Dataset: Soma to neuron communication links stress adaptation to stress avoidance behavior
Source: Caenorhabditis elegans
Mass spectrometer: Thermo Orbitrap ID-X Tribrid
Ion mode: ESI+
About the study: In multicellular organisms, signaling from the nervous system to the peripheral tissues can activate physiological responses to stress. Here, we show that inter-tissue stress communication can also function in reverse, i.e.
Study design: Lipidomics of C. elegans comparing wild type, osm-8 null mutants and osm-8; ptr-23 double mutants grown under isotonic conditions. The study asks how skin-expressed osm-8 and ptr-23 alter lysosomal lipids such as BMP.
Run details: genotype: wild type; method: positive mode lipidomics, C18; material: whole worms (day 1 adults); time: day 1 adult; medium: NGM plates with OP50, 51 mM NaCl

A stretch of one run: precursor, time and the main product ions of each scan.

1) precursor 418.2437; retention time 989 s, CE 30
peaks = {88.112: 1000, 98.852: 323, 102.128: 316, 125.026: 296, 67.956: 288, 94.857: 273}

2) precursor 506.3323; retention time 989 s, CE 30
peaks = {88.112: 1000, 443.480: 398, 180.553: 386, 472.533: 359, 118.173: 339, 86.345: 327}

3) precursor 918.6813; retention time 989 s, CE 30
peaks = {182.881: 1000, 460.875: 940, 198.247: 938, 558.509: 919, 487.345: 901, 167.927: 890, 307.979: 885, 405.218: 872, 121.101: 870, 397.181: 868, 436.777: 865, 851.866: 859, 297.174: 848, 329.123: 842, 421.180: 840, 163.210: 829, 266.332: 816, 317.178: 812}

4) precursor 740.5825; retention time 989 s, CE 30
peaks = {698.518: 1000, 164.009: 948, 93.070: 806, 422.333: 774, 201.164: 741, 578.557: 733, 159.101: 724, 421.333: 710, 117.071: 607, 156.834: 594, 169.043: 537}

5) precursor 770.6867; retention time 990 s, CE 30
peaks = {88.112: 1000, 250.253: 243, 268.263: 30, 590.590: 24, 238.253: 22}

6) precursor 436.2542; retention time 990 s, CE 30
peaks = {149.023: 1000, 167.034: 204, 71.085: 174, 409.008: 79}

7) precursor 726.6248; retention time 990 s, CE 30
peaks = {113.059: 1000, 173.081: 400, 282.576: 150, 135.304: 143, 308.339: 128}

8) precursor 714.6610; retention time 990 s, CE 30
peaks = {113.060: 1000, 78.285: 874, 156.371: 849, 108.661: 832, 117.861: 769, 168.769: 762}

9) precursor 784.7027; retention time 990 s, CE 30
peaks = {102.128: 1000, 184.073: 32, 643.559: 20}

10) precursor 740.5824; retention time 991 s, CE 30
peaks = {421.331: 1000, 81.070: 987, 419.314: 921, 131.086: 758, 593.902: 727, 262.222: 708, 226.761: 701, 127.017: 696, 451.409: 659}

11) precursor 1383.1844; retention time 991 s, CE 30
peaks = {173.080: 1000, 1231.475: 876, 159.566: 700, 281.917: 617}

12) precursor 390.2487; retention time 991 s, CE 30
peaks = {149.023: 1000, 71.085: 159, 167.034: 126, 291.111: 51, 306.265: 48}

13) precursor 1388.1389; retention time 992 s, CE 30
peaks = {705.566: 1000, 358.373: 67, 146.302: 64}

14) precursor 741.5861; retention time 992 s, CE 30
peaks = {422.332: 1000, 85.064: 938, 278.987: 927, 81.070: 920}

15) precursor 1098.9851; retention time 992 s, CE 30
peaks = {173.081: 1000, 463.451: 71, 964.464: 62, 203.182: 49, 493.669: 47, 319.859: 42}

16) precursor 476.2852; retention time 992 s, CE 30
peaks = {68.415: 1000, 58.646: 956, 306.195: 945, 146.437: 914}

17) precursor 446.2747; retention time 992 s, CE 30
peaks = {88.112: 1000, 68.135: 604, 106.225: 542, 88.891: 528}

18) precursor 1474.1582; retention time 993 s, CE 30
peaks = {603.571: 1000, 339.289: 467, 392.293: 145, 589.558: 139, 604.575: 91, 307.300: 79, 406.311: 41, 865.943: 40, 265.256: 38, 337.781: 28}

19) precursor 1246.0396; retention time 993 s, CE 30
peaks = {705.576: 1000, 706.574: 919, 638.929: 660, 225.041: 566}

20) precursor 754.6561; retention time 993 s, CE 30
peaks = {711.525: 1000, 164.008: 985, 120.966: 726, 251.257: 228, 250.256: 222, 613.549: 196, 308.299: 173, 145.998: 165, 95.085: 164, 167.854: 142}

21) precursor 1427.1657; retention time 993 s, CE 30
peaks = {278.895: 1000, 428.483: 907, 956.904: 861, 282.019: 852, 373.772: 748}

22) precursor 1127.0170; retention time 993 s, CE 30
peaks = {665.834: 1000, 161.110: 960, 614.004: 926, 807.648: 925}

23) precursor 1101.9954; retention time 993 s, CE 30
peaks = {485.932: 1000, 406.829: 907, 176.932: 889}

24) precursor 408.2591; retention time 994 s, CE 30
peaks = {92.990: 1000, 198.970: 998, 322.382: 895, 61.045: 874, 312.305: 807}

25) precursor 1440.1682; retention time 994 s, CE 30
peaks = {501.753: 1000, 568.503: 971, 560.499: 912, 176.834: 863}

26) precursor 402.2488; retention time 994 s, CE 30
peaks = {59.060: 1000, 168.127: 735, 50.909: 730, 294.136: 723}

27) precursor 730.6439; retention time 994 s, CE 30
peaks = {339.289: 1000, 392.292: 196, 340.293: 83, 294.316: 69, 95.085: 61, 83.085: 46, 121.101: 44, 97.101: 44, 307.300: 43, 109.101: 39, 81.070: 39, 265.252: 39, 135.117: 39, 149.132: 22, 111.117: 22, 123.117: 20, 97.065: 20}

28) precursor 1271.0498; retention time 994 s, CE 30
peaks = {339.290: 1000, 800.932: 750, 484.098: 734, 168.860: 703}

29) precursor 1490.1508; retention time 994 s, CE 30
peaks = {619.566: 1000, 339.289: 420, 392.292: 90, 620.573: 83, 265.254: 37, 619.699: 29, 307.301: 25, 164.100: 21, 619.470: 21}

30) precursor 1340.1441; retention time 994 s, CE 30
peaks = {339.289: 1000, 392.292: 268, 294.315: 89, 340.294: 81, 307.298: 78, 589.552: 59, 358.323: 33, 260.135: 32}
